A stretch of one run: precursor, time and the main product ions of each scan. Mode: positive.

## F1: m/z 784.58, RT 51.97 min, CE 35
strong (>30%): 502.31 504.45 506.19 507.17 520.54 534.21 694.43 734.98 766.59
medium (5-30%): 265.29 318.35 437.12 491.10 495.47 497.20 519.58 626.27 643.30 643.91 654.55 655.54 674.92

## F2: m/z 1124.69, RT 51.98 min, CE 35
strong (>30%): 1066.64 1106.61
medium (5-30%): 995.44 1038.56 1065.96
weak (<5%): 864.62 899.37 949.57 1062.62 1067.63 1078.76 1096.60

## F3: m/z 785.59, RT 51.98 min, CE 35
strong (>30%): 507.36 519.33
medium (5-30%): 502.34 504.23 506.67 547.82 631.87 739.65
weak (<5%): 313.27 381.91 396.42 397.38 464.54 492.28 493.59 505.70 521.32 533.80 643.65 644.59 654.40 767.36

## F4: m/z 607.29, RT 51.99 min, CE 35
strong (>30%): 547.30
medium (5-30%): 548.29 575.21
weak (<5%): 395.24 461.27 473.26 515.20 578.30 579.30

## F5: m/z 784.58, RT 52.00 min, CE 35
strong (>30%): 491.27 492.35 502.35 504.29 507.30 519.43 520.40 533.27
medium (5-30%): 453.96 462.39 505.30 506.35 508.60 521.35 522.25 534.15 553.42 621.81 643.34 654.58 764.44 766.58

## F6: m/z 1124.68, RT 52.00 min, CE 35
strong (>30%): 1066.60
medium (5-30%): 995.68 1065.79 1106.59
weak (<5%): 864.54 899.51 949.60 994.56 1022.50 1038.53 1062.73 1067.73 1096.61

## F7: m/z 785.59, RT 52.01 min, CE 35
strong (>30%): 507.31 519.33
medium (5-30%): 502.40 553.60 554.38 739.48
weak (<5%): 358.24 382.23 443.28 449.39 491.38 492.37 504.45 505.39 506.37 508.37 520.44 654.24 675.45 719.18 753.86 767.51

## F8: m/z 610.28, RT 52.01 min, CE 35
strong (>30%): 397.21 398.25 448.20 449.21 549.34 578.32
medium (5-30%): 195.12 236.19 365.20 366.23 368.22 369.27 436.16 437.20 548.61 550.35 577.25 592.25
weak (<5%): 174.14 196.22 237.34 547.40

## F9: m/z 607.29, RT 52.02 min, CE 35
strong (>30%): 547.28
medium (5-30%): 548.27 575.27
weak (<5%): 395.23 461.28 473.29 515.36 579.32

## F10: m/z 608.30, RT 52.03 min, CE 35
strong (>30%): 547.26 548.24
medium (5-30%): 549.27 576.25
weak (<5%): 395.28 396.33 448.24 473.39 474.37 515.42 516.38 575.25 577.24 579.29 580.31

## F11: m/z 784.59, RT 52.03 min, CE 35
strong (>30%): 491.28 492.17 503.59 504.34 519.28 534.30
medium (5-30%): 348.35 382.41 441.91 455.49 502.26 505.32 507.35 520.21 522.46 526.38 533.35 558.60 601.31 691.16 728.27 762.14

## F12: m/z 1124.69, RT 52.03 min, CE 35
strong (>30%): 1066.52
medium (5-30%): 995.56 1106.62
weak (<5%): 864.43 899.53 994.67 1038.64 1062.67 1067.56 1096.56

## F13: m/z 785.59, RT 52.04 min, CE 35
strong (>30%): 507.24 519.31
medium (5-30%): 491.31 492.27 493.23 502.32 739.50
weak (<5%): 289.22 350.68 382.03 503.35 504.35 505.32 508.11 520.32 533.21 534.31 535.22 643.39 654.42 767.07 767.73

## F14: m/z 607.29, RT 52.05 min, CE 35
strong (>30%): 547.27
medium (5-30%): 548.31 575.25
weak (<5%): 395.22 473.36 515.24 578.18 579.22

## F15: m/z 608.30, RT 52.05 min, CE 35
strong (>30%): 547.29 548.27
medium (5-30%): 549.28 576.22
weak (<5%): 395.23 396.21 448.21 460.43 462.38 473.46 474.44 516.20 575.32 579.33 580.33

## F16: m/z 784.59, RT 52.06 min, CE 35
strong (>30%): 491.29 492.33 533.26
medium (5-30%): 314.91 316.20 441.79 493.47 502.28 504.17 506.43 507.33 519.36 520.27 534.30 548.86 553.38 654.39 656.12 725.61
weak (<5%): 382.11 505.17 601.75

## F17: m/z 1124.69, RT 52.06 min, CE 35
strong (>30%): 1066.51
medium (5-30%): 995.59 1106.54
weak (<5%): 864.45 899.41 949.69 994.71 1038.59 1062.63 1067.59 1096.72

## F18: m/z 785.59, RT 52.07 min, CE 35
strong (>30%): 507.24 519.32
medium (5-30%): 491.43 492.38 502.35 520.35 654.25 739.65 767.50
weak (<5%): 315.22 488.77 493.26 504.41 505.40 523.50 525.56 534.34 535.40 554.34 605.58 610.62 644.26

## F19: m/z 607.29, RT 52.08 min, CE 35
strong (>30%): 547.26
medium (5-30%): 548.29 575.23
weak (<5%): 395.15 473.24 515.16 576.23 578.22 579.36

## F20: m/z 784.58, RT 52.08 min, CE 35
strong (>30%): 491.46 492.40 534.35
medium (5-30%): 315.25 316.24 382.28 387.59 504.17 507.41 520.46 522.53 523.55 533.42 654.26 666.57 697.56
weak (<5%): 445.30 502.17 519.35 549.19 601.41 746.33

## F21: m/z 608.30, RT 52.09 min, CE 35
strong (>30%): 547.29 548.27
medium (5-30%): 549.23 576.25
weak (<5%): 395.29 396.33 448.26 461.25 462.15 473.20 474.30 516.20 575.26 579.30 580.28

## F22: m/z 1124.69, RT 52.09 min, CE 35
strong (>30%): 1066.63
medium (5-30%): 995.79 1065.93 1106.61
weak (<5%): 864.40 882.34 899.52 977.26 995.17 1037.75 1038.60 1062.75 1067.62 1096.70

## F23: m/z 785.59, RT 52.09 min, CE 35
strong (>30%): 492.32 507.22 519.30
medium (5-30%): 491.23 493.31 502.46 520.45 533.36 534.36 535.29 739.61 767.58
weak (<5%): 315.33 316.16 494.47 504.36 505.51 507.84 548.11 553.65 583.53 623.23

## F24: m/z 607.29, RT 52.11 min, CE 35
strong (>30%): 547.28
medium (5-30%): 548.24 575.27
weak (<5%): 395.31 460.94 473.23 515.18 576.32 579.26

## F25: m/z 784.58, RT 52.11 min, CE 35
strong (>30%): 491.23 492.26 533.26
medium (5-30%): 315.07 534.24
weak (<5%): 317.49 382.08 433.31 441.71 502.33 504.47 505.46 507.45 519.34 520.38 522.22 553.17 570.15 621.51 622.54 643.71 671.14

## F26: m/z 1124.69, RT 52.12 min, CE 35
strong (>30%): 1065.77 1066.64
medium (5-30%): 995.67 1105.73 1106.68
weak (<5%): 863.45 864.46 899.49 949.56 994.51 1037.55 1038.58 1062.75 1067.66 1096.60

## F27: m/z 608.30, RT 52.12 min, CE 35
strong (>30%): 547.28 548.26
medium (5-30%): 549.25 576.27
weak (<5%): 395.30 396.20 397.18 448.24 462.39 474.33 575.49 577.43 579.25 580.32

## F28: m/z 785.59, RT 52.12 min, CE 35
strong (>30%): 491.23 492.23 507.34 519.31
medium (5-30%): 315.16 493.21 502.39 506.72 533.34 534.31 535.23 739.51
weak (<5%): 316.40 504.35 505.62 520.25 521.35 547.97 548.73 622.29 767.32 768.23

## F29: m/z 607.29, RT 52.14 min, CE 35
strong (>30%): 547.25
medium (5-30%): 395.26 548.25 575.28
weak (<5%): 473.34 515.21 576.35 579.27

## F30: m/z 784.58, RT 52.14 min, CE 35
strong (>30%): 491.25 492.35 533.25 534.33
medium (5-30%): 315.12 316.28 382.32 504.68 505.71 507.36 522.43
weak (<5%): 308.42 371.23 502.46 506.56 519.36 520.40 622.25 671.53 672.90 723.94 726.41

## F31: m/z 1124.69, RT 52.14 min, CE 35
strong (>30%): 1066.50
medium (5-30%): 1106.64
weak (<5%): 864.45 949.74 994.87 995.59 1038.72 1062.61 1067.48 1096.65

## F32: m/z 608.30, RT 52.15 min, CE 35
strong (>30%): 547.28 548.26
medium (5-30%): 549.21 575.29 576.32
weak (<5%): 395.25 396.25 397.32 448.31 461.24 473.15 474.31 515.21 516.28 577.33 579.21 580.35

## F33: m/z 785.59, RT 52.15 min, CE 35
strong (>30%): 491.30 492.31 507.22 519.34
medium (5-30%): 493.23 520.36 533.24 534.30 535.29 715.36 739.63 767.54
weak (<5%): 315.16 441.05 484.76 502.37 504.41 505.35 522.38 548.24 644.31 686.74

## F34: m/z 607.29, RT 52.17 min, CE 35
strong (>30%): 547.24
medium (5-30%): 395.21 548.34 575.20
weak (<5%): 473.30 515.26 576.24 578.15 579.36

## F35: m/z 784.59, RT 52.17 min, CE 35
strong (>30%): 491.23 492.24 533.25
medium (5-30%): 315.19 502.34 519.25 520.26 534.31
weak (<5%): 316.13 431.25 439.28 461.21 462.61 504.30 507.30 517.18 522.39 601.68 604.42 621.58 704.70 756.98

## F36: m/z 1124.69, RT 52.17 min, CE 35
strong (>30%): 1066.55
medium (5-30%): 995.72 1106.58
weak (<5%): 864.54 899.52 949.67 994.83 1038.71 1062.76 1067.58 1096.60

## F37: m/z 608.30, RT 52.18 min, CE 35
strong (>30%): 547.28 548.26
medium (5-30%): 549.20 575.26 576.31
weak (<5%): 395.25 396.26 448.20 461.32 473.30 474.41 579.34 580.26

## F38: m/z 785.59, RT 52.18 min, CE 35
strong (>30%): 492.31 507.19 519.33
medium (5-30%): 315.27 437.23 491.29 493.27 504.38 522.35 533.43 534.38 548.13 739.61 767.53
weak (<5%): 382.11 445.34 502.74 520.32 535.42 623.41 654.50 715.38

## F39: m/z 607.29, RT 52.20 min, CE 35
strong (>30%): 547.31
medium (5-30%): 395.28 548.30
weak (<5%): 473.30 515.26 575.23 576.39 579.38

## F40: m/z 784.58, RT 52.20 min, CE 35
strong (>30%): 491.22 492.22 533.25
medium (5-30%): 315.28 507.31 519.26 534.23
weak (<5%): 316.12 441.73 471.12 502.54 504.25 505.35 520.31 521.95 524.09 535.37 621.35 622.44 643.36

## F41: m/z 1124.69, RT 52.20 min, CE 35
strong (>30%): 1066.53
medium (5-30%): 995.68 1106.60
weak (<5%): 864.47 899.54 949.61 995.02 1038.53 1062.69 1067.62 1096.59

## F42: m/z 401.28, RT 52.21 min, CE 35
strong (>30%): 145.26 187.19 197.27 209.17 343.29 383.25 392.15
medium (5-30%): 157.21 171.29 173.19 195.30 199.26 221.19 223.26 239.24 265.19 275.18 277.40 278.31 307.24 331.26 345.26

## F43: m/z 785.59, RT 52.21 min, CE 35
strong (>30%): 507.32 519.35
medium (5-30%): 491.48 492.36 493.27 502.53 504.29 508.45 525.08 533.27 534.23 535.43 554.49 644.61 654.29 715.37 739.36 767.63
weak (<5%): 316.26 437.09 559.19 619.49

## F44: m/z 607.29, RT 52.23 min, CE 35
strong (>30%): 547.25
medium (5-30%): 395.31 548.32 575.23
weak (<5%): 473.26 515.21 576.21 579.26

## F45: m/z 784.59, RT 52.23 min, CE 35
strong (>30%): 491.23 492.32 533.24
medium (5-30%): 534.36
weak (<5%): 315.27 316.14 502.46 504.26 505.34 506.72 507.38 519.33 520.36 553.41 622.47 672.39 756.29

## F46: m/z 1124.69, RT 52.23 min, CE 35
strong (>30%): 1066.54
medium (5-30%): 995.61 1106.61
weak (<5%): 864.59 899.28 1038.70 1062.59 1067.69 1096.61

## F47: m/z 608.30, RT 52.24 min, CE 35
strong (>30%): 547.31 548.26
medium (5-30%): 395.27 396.26 549.23 575.31 576.25
weak (<5%): 397.25 448.15 473.27 474.37 515.30 516.32 577.21 579.31 580.35

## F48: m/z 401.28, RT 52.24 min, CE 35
strong (>30%): 145.24 187.26 209.23 221.10 265.22 343.38 383.25 392.42
medium (5-30%): 171.24 173.34 183.22 197.27 201.29 237.21 239.33 261.31 275.27 277.29 278.25 289.27 331.28 359.28

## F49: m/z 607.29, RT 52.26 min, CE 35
strong (>30%): 547.23
medium (5-30%): 395.22 548.25 575.24
weak (<5%): 461.33 473.34 515.33 576.23 579.26

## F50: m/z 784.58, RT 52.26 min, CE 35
strong (>30%): 491.22 492.22 533.28
medium (5-30%): 315.26 534.23
weak (<5%): 316.24 331.29 396.92 400.80 493.19 500.39 502.33 504.44 506.63 507.31 519.24 522.16 535.31 553.30 589.54 654.22 766.50

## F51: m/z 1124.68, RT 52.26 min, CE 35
strong (>30%): 1066.62
medium (5-30%): 995.69 1038.52 1065.85 1096.61 1106.62
weak (<5%): 864.37 899.56 949.74 1062.69

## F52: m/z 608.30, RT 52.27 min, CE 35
strong (>30%): 547.29 548.26
medium (5-30%): 396.34 549.37 576.25
weak (<5%): 395.22 397.32 448.14 461.39 462.30 474.31 515.23 516.27 575.23 577.34 579.24 580.32

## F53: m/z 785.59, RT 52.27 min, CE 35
strong (>30%): 492.34 493.42 507.23 519.30 739.62
medium (5-30%): 315.20 406.90 491.35 502.32 504.46 506.27 520.20 521.80 522.62 533.29 534.15 535.34 624.47 645.05 654.39 715.53 767.47

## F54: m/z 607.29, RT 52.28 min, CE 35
strong (>30%): 547.29
medium (5-30%): 395.18 548.24 575.24
weak (<5%): 396.15 461.26 473.16 515.27 576.35 579.31

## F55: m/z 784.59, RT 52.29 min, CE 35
strong (>30%): 491.21 492.29 533.28
medium (5-30%): 519.26 534.27
weak (<5%): 243.13 315.28 462.15 502.20 504.43 505.24 506.35 507.35 520.37 522.36 535.40 621.47 643.56 686.61 765.50

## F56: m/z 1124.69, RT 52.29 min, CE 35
strong (>30%): 1066.53
medium (5-30%): 995.63 1106.61
weak (<5%): 864.60 899.56 949.58 1038.58 1062.67 1067.51 1096.72

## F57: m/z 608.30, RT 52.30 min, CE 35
strong (>30%): 547.30 548.28
medium (5-30%): 395.22 549.30 575.22 576.26
weak (<5%): 396.24 448.29 461.27 473.21 474.25 515.20 516.28 579.27 580.32

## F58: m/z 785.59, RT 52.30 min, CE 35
strong (>30%): 492.40 493.42 507.23 519.34
medium (5-30%): 315.25 397.33 410.89 491.30 504.38 505.43 520.67 522.49 533.61 535.35 554.10 655.60 675.32 715.46 739.63
weak (<5%): 502.34 534.46 767.60

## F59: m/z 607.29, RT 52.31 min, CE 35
strong (>30%): 547.30
medium (5-30%): 395.31 548.29 575.26 579.38
weak (<5%): 396.29 473.23 515.18 578.59 580.34

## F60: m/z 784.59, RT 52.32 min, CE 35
strong (>30%): 491.26 492.31 533.26 534.41
medium (5-30%): 315.41 507.10
weak (<5%): 316.33 382.37 502.58 503.97 504.63 505.29 519.29 520.27 522.42 553.74 600.27 643.23 725.75 738.41 763.42 766.49

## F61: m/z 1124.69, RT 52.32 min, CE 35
strong (>30%): 1066.52
medium (5-30%): 995.73 1106.58
weak (<5%): 899.53 994.97 1038.57 1062.64 1067.60 1096.53

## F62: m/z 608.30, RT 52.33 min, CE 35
strong (>30%): 547.24 548.22
medium (5-30%): 396.18 549.23 576.19 580.35
weak (<5%): 395.19 397.19 448.26 462.31 474.34 520.33 575.18 579.31

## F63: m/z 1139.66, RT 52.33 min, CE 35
strong (>30%): 1081.54 1121.58
weak (<5%): 879.48 914.42 1010.45 1053.49 1082.48 1111.60 1122.24

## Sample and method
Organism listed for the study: Spinacia oleracea
MS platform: LTQ-FT (Thermo Fisher Scientific)
This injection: tissue: leaf; organism: Spinacia oleracea; cultivar: Kurohaminstarland
Title: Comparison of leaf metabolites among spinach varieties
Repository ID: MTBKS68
